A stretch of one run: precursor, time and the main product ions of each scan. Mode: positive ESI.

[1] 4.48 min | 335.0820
m/z | Intensität
129.0505 | 100.00
173.0495 | 93.57
277.0685 | 68.45
231.0947 | 50.75
215.0529 | 45.11
115.0069 | 39.05
129.0602 | 32.87
173.0418 | 31.84
207.0695 | 31.01
96.9963 | 26.98
295.2147 | 24.97
112.1108 | 23.36
185.0152 | 20.53
220.1930 | 19.73
220.9697 | 19.73
290.1511 | 19.34
101.1255 | 18.53
246.1350 | 17.71
277.0883 | 17.71
60.0877 | 16.51
287.1279 | 16.51
112.9886 | 16.11

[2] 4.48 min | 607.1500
m/z | Intensität
133.0848 | 100.00
325.0681 | 89.88
427.1089 | 50.19
427.0919 | 49.24
409.1042 | 41.70
177.1134 | 28.46
355.1252 | 20.91
177.1267 | 17.84
133.0952 | 16.80
309.2082 | 15.77
570.1409 | 15.09
349.0769 | 14.40
311.1738 | 13.38
496.3074 | 13.03
540.2664 | 12.69
547.1740 | 12.69
584.9052 | 12.69
591.3658 | 12.35
552.3383 | 12.01
575.0407 | 12.01
531.1516 | 11.66
409.0792 | 11.50

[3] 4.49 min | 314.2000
m/z | Intensität
172.1355 | 100.00
254.2148 | 28.74
154.1224 | 27.73
112.1140 | 15.58
154.1300 | 13.11
233.0808 | 10.66
133.1000 | 10.04
218.1097 | 9.06
252.0788 | 8.76
314.2007 | 7.84
259.0850 | 6.40
233.0686 | 6.09
218.0997 | 5.81
198.0984 | 5.71
165.0983 | 5.32
168.0306 | 5.02
112.1193 | 4.55
173.1405 | 4.33
109.1084 | 4.28
215.0657 | 4.23
109.0956 | 4.14
196.1352 | 3.84

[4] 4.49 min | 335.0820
m/z | Intensität
173.0484 | 100.00
129.0526 | 69.72
231.0888 | 56.12
115.0083 | 43.08
277.0747 | 34.54
112.1211 | 24.94
289.1438 | 22.50
171.0313 | 19.25
300.1621 | 15.99
196.0316 | 14.63
290.1438 | 14.63
197.1440 | 14.36
248.1395 | 14.36
129.0748 | 13.82
235.1568 | 13.55
235.1213 | 12.19
178.1739 | 11.93
317.1430 | 10.84
183.1669 | 10.57
215.2117 | 10.30
112.1094 | 10.02
120.0413 | 10.02

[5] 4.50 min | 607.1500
m/z | Intensität
133.0870 | 100.00
177.1103 | 26.03
89.0586 | 21.96
89.0649 | 13.88
591.3553 | 12.41
175.0948 | 8.47
177.1253 | 7.73
221.1366 | 6.02
480.2232 | 5.56
131.0647 | 5.26
283.1921 | 4.63
325.0706 | 3.79
327.1983 | 3.76
309.2029 | 3.46
427.1068 | 3.19
131.0744 | 3.16
265.1682 | 3.08
583.7242 | 3.01
309.1908 | 2.86
485.3167 | 2.86
283.1786 | 2.71
326.0786 | 2.63

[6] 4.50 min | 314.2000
m/z | Intensität
172.1337 | 100.00
254.2114 | 53.27
154.1223 | 45.36
172.1407 | 32.57
254.2232 | 16.61
196.1406 | 13.20
112.1150 | 9.97
112.1092 | 9.81
133.0968 | 9.44
201.0548 | 7.51
224.9942 | 7.39
109.1003 | 7.17
255.2153 | 5.69
233.1614 | 5.12
237.1694 | 5.12
271.1273 | 4.89
195.0486 | 4.78
151.1112 | 4.43
240.1052 | 4.43
114.0892 | 4.32
252.1239 | 4.10
269.1488 | 4.10

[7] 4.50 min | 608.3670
m/z | Intensität
133.0858 | 100.00
177.1128 | 30.79
89.0616 | 24.80
608.3749 | 13.31
265.1702 | 11.65
177.1220 | 11.22
301.0745 | 10.08
591.3556 | 9.22
592.3710 | 8.66
89.0552 | 8.62
175.0934 | 6.28
221.1479 | 5.30
221.1347 | 5.13
177.0711 | 4.71
309.1954 | 4.43
575.2519 | 3.23
131.0706 | 2.90
591.3837 | 2.73
495.3430 | 2.52
134.0985 | 2.43
87.0442 | 2.43
503.3109 | 2.33

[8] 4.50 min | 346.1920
m/z | Intensität
208.1345 | 100.00
328.2157 | 68.46
126.0550 | 63.82
310.2034 | 24.41
244.1627 | 14.11
226.1446 | 13.92
328.2345 | 12.62
329.2179 | 12.34
310.1892 | 11.77
144.0673 | 11.05
126.0654 | 9.30
109.0272 | 8.46
346.1891 | 7.90
108.0428 | 7.57
98.0627 | 7.35
310.2176 | 6.79
172.1342 | 6.38
305.1527 | 6.10
108.0483 | 6.02
144.0785 | 5.96
171.1119 | 5.83
183.0794 | 5.83

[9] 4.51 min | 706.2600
m/z | Intensität
607.1669 | 100.00
608.1694 | 23.54
325.0708 | 15.12
427.1056 | 13.75
445.1145 | 10.14
487.1277 | 3.35
325.0857 | 2.67
608.1967 | 2.53

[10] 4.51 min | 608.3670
m/z | Intensität
133.0860 | 100.00
177.1150 | 54.98
89.0611 | 48.19
265.1699 | 13.16
591.3516 | 9.50
591.3702 | 8.83
221.1342 | 7.73
131.0688 | 7.65
301.0756 | 7.26
221.1455 | 7.23
175.0994 | 6.68
87.0454 | 5.42
428.1126 | 5.05
131.0757 | 4.21
301.0609 | 4.12
608.3680 | 4.06
577.8552 | 4.00
223.1699 | 3.79
134.0899 | 3.54
391.0932 | 3.26
510.4265 | 3.16
296.0625 | 2.76

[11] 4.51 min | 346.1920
m/z | Intensität
126.0568 | 100.00
208.1334 | 54.93
328.2114 | 32.37
310.2129 | 24.67
144.0655 | 16.89
226.1444 | 16.88
310.1997 | 13.62
98.0627 | 13.18
328.2298 | 9.05
265.0812 | 9.00
244.1558 | 7.17
229.1057 | 7.05
311.2091 | 6.68
237.0820 | 6.44
97.0293 | 6.32
209.1355 | 5.76
110.1044 | 5.71
219.1575 | 5.71
108.0565 | 5.59
187.0987 | 5.47
114.0935 | 5.11
180.1385 | 4.56

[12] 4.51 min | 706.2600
m/z | Intensität
607.1650 | 100.00
608.1695 | 26.07
427.1029 | 13.78
325.0724 | 13.15
445.1142 | 8.54
487.1281 | 4.34
445.1300 | 3.27
428.1058 | 2.78
409.0899 | 2.25

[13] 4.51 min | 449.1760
m/z | Intensität
391.1924 | 100.00
391.2098 | 56.82
434.2858 | 41.70
347.1785 | 30.86
373.2671 | 24.91
395.0517 | 23.83
251.1825 | 20.58
169.0972 | 17.87
380.1533 | 17.87
317.0979 | 17.32
268.1511 | 16.25
137.0560 | 15.71
431.2398 | 15.71
286.1507 | 15.16
331.1612 | 15.16
367.1514 | 15.16
394.1637 | 15.16
267.2987 | 14.62
189.1360 | 14.08
257.1884 | 14.08
292.6914 | 14.08
112.1135 | 13.53

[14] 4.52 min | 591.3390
m/z | Intensität
133.0869 | 100.00
89.0594 | 38.94
591.3409 | 16.31
322.0549 | 12.48
89.0675 | 12.13
99.0477 | 10.61
99.0410 | 9.47
177.1219 | 7.76
221.1391 | 7.67
177.1120 | 7.22
205.1068 | 6.92
207.0898 | 6.92
201.0857 | 6.46
178.1129 | 6.32
93.0768 | 6.16
309.2043 | 5.87
479.1255 | 5.56
165.0266 | 5.26
342.1377 | 5.26
463.1763 | 5.26
492.2589 | 5.26
474.7180 | 4.81

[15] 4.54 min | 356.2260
m/z | Intensität
114.0915 | 100.00
228.1668 | 20.47
196.1725 | 19.82
294.1302 | 18.30
210.1427 | 11.62
217.1062 | 11.37
279.1116 | 10.82
239.0523 | 10.66
295.1021 | 9.99
238.0447 | 8.92
96.0811 | 8.59
227.1758 | 8.28
274.1121 | 8.11
123.0771 | 7.96
122.1075 | 7.48
274.1244 | 7.32
182.1475 | 7.00
209.1586 | 6.52
243.1665 | 6.52
111.0417 | 6.21
274.1523 | 5.73
337.1137 | 5.73

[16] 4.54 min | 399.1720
m/z | Intensität
341.1584 | 100.00
381.1896 | 48.45
342.1579 | 30.23
341.1446 | 28.65
254.2220 | 19.80
382.1981 | 17.02
337.2022 | 16.75
314.2160 | 14.23
227.0626 | 12.56
381.2038 | 12.56
173.0731 | 12.00
217.0392 | 11.16
271.1289 | 11.16
381.1432 | 9.77
254.2094 | 9.31
253.0889 | 9.21
281.2236 | 8.93
318.1738 | 8.93
382.1052 | 8.93
381.1681 | 8.70
250.9955 | 8.37
356.2217 | 8.37

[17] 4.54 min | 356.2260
m/z | Intensität
114.0938 | 100.00
114.0879 | 42.87
294.1256 | 24.21
325.1496 | 17.24
210.1552 | 12.71
209.1697 | 10.22
327.3041 | 10.22
112.1168 | 9.12
202.1080 | 8.62
166.0540 | 8.47
210.0457 | 8.33
310.1278 | 8.28
310.1412 | 7.89
295.1184 | 7.30
196.1678 | 6.86
132.1022 | 6.43
228.1669 | 6.43
259.0176 | 6.43
107.0925 | 6.13
225.1010 | 6.13
238.1429 | 5.40
310.1172 | 5.40

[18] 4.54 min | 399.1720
m/z | Intensität
341.1584 | 100.00
381.1878 | 38.20
381.2015 | 28.81
355.1996 | 14.65
382.1934 | 14.65
269.2175 | 11.35
147.1194 | 10.99
219.0439 | 10.25
83.0940 | 8.60
355.2278 | 8.06
342.1698 | 7.89
246.1794 | 7.87
355.1851 | 7.50
342.1579 | 7.50
318.1826 | 7.32
358.1538 | 7.14
185.0777 | 6.41
356.2205 | 6.23
311.1421 | 5.86
341.1218 | 5.67
207.1486 | 5.49
249.1686 | 5.49

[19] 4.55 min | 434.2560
m/z | Intensität
300.1503 | 100.00
309.1181 | 94.30
434.2516 | 88.60
204.9813 | 74.27
190.0448 | 69.98
287.1175 | 68.57
112.1100 | 67.15
377.2124 | 61.45
318.1792 | 58.58
298.1144 | 52.87
173.0745 | 50.00
397.7564 | 48.59
427.2283 | 48.59
405.2394 | 45.71
336.1830 | 40.01
334.1441 | 38.57
360.0760 | 38.57
194.0403 | 37.13
267.1073 | 37.13
161.0732 | 35.72
253.0431 | 35.72
278.2119 | 35.72

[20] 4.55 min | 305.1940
m/z | Intensität
205.1356 | 100.00
177.1393 | 41.21
206.1343 | 14.58
262.2181 | 9.80
163.1319 | 9.44
224.1555 | 9.32
178.1431 | 8.12
125.0367 | 8.01
178.1290 | 7.93
179.0606 | 7.53
135.0896 | 7.41
187.1182 | 6.81
95.0700 | 6.69
223.1428 | 5.50
95.0616 | 5.02
107.0583 | 4.90
119.0586 | 4.66
149.0272 | 4.54
114.0892 | 4.42
244.1365 | 4.18
135.0791 | 3.94
176.1143 | 3.94

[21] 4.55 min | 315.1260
m/z | Intensität
114.0931 | 100.00
242.2173 | 16.96
259.1676 | 9.54
303.1169 | 8.65
130.0539 | 8.48
119.0823 | 7.42
195.0658 | 7.24
213.1068 | 7.24
166.0880 | 7.07
175.0605 | 7.07
151.0135 | 6.89
293.1483 | 6.89
233.1163 | 6.71
226.0590 | 6.54
223.0997 | 5.48
279.1247 | 5.30
299.2184 | 5.12
207.1391 | 4.95
80.0611 | 4.77
139.1148 | 4.77
149.0661 | 4.77
121.0756 | 4.59

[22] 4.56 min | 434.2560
m/z | Intensität
375.0293 | 100.00
265.1194 | 96.30
319.2409 | 92.60
335.2505 | 79.62
112.1152 | 77.74
109.0393 | 75.92
318.1450 | 74.04
254.1816 | 70.34
119.0842 | 68.53
400.0727 | 68.53
306.8192 | 66.65
406.2144 | 64.80
323.2784 | 61.10
239.0931 | 59.25
351.1815 | 50.00
147.0758 | 46.30
322.1349 | 46.30
200.0967 | 44.45
201.0386 | 44.45
269.1589 | 44.45
370.1711 | 44.45
98.1032 | 42.57

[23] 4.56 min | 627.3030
m/z | Intensität
597.2604 | 100.00
371.0570 | 69.22
420.0470 | 67.69
449.0865 | 66.16
459.2119 | 56.93
338.0954 | 55.40
504.1894 | 53.87
556.2552 | 53.87
389.0810 | 52.30
436.0736 | 49.23
449.1081 | 46.17
588.3699 | 46.17
351.1784 | 43.07
608.3636 | 43.07
508.2270 | 41.54
463.1543 | 38.46
464.3017 | 38.46
565.1646 | 36.93
105.9559 | 35.39
363.9756 | 35.39
535.2028 | 35.39
610.3885 | 35.39

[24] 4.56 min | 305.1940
m/z | Intensität
205.1364 | 100.00
177.1375 | 31.64
206.1320 | 14.84
95.0570 | 13.05
179.0855 | 12.79
198.1478 | 11.25
223.1492 | 11.25
206.1441 | 9.79
223.1615 | 8.81
189.0068 | 7.83
270.1846 | 7.83
178.1424 | 7.50
242.1266 | 6.85
95.0656 | 6.69
203.8849 | 6.20
224.0490 | 5.71
179.0780 | 5.55
141.0601 | 5.38
171.1204 | 5.38
194.9692 | 5.38
256.9065 | 5.22
94.0609 | 4.57

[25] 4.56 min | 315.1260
m/z | Intensität
114.0905 | 100.00
114.0995 | 24.94
115.1020 | 12.60
139.1177 | 8.90
133.0728 | 6.54
173.0825 | 6.08
138.1238 | 4.84
79.0560 | 4.73
70.0648 | 4.62
97.0642 | 4.40
77.0420 | 4.17
149.0969 | 4.17
270.1377 | 3.94
121.1029 | 3.92
156.0411 | 3.83
191.0961 | 3.83
114.1218 | 3.72
153.1433 | 3.27
233.0973 | 3.27
251.0956 | 3.27
184.1278 | 3.04
271.1268 | 3.04

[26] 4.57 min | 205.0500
m/z | Intensität
163.0322 | 100.00
136.0250 | 20.70
203.0651 | 15.73
151.0329 | 15.66
123.0869 | 10.83
135.0210 | 10.71
109.0124 | 10.55
164.0357 | 10.44
129.0521 | 9.34
136.0170 | 7.45
191.0833 | 6.59
164.0622 | 5.91
124.0766 | 5.36
118.0654 | 5.22
177.0554 | 4.67
79.0537 | 4.53
137.0388 | 4.39
119.0859 | 4.26
132.0470 | 3.71
103.0127 | 3.57
95.0474 | 3.43
83.0484 | 3.16

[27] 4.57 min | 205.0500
m/z | Intensität
163.0372 | 100.00
163.0300 | 98.99
123.0893 | 48.82
124.0793 | 43.30
136.0265 | 34.08
127.0595 | 33.15
145.1066 | 26.72
149.0316 | 25.80
123.1016 | 24.41
134.0816 | 18.89
116.0626 | 16.58
190.0627 | 13.82
190.0765 | 13.82
176.0581 | 12.90
137.0241 | 12.44
127.9889 | 11.51
130.0750 | 11.51
147.0887 | 11.51
162.0817 | 11.51
203.0615 | 11.06
79.0517 | 10.59
149.1033 | 10.59

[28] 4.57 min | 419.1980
m/z | Intensität
305.1586 | 100.00
112.1138 | 16.00
389.2129 | 15.84
402.3029 | 9.45
306.1631 | 7.14
375.2155 | 6.40
331.1190 | 5.50
167.0457 | 4.51
390.2362 | 3.86
402.2934 | 3.35
170.0550 | 2.95
306.1752 | 2.87
342.1027 | 2.87
274.1140 | 2.79
320.2339 | 2.71
394.7480 | 2.71
402.2402 | 2.54
261.1121 | 2.46
277.1373 | 2.38
373.2154 | 2.38
379.1440 | 2.38
183.1510 | 2.30

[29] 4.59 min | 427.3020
m/z | Intensität
210.1505 | 100.00
166.1246 | 48.68
265.2271 | 44.07
266.2125 | 39.26
300.2674 | 31.64
227.1814 | 26.27
392.2872 | 25.71
244.2082 | 25.27
228.1586 | 23.73
209.1691 | 22.56
209.1598 | 20.50
393.2751 | 18.92
266.2336 | 17.52
226.1976 | 17.38
211.1562 | 15.26
382.2582 | 15.26
244.1997 | 14.40
153.0961 | 14.12
392.3096 | 13.84
283.2350 | 13.65
112.1100 | 13.28
267.2103 | 13.28

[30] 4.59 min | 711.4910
m/z | Intensität
693.4901 | 100.00
694.4930 | 88.50
471.3470 | 35.31
581.3847 | 28.89
581.4116 | 27.85
694.5131 | 27.43
468.3065 | 25.67
341.2476 | 25.14
597.3080 | 24.60
665.5488 | 24.07
358.2710 | 21.93
501.0710 | 21.93
165.1691 | 21.39
564.2888 | 21.39
187.9885 | 19.78
675.1570 | 18.72
581.1862 | 17.12
450.3102 | 16.58
200.1155 | 15.51
467.3459 | 14.98
580.4302 | 14.98
637.2221 | 14.98

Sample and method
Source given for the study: cover crops
Preparation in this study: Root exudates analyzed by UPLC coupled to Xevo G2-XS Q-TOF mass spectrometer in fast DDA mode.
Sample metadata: material: root exudate
Dataset: CoverCrop RootExudates LCMS/MS DDA
MassIVE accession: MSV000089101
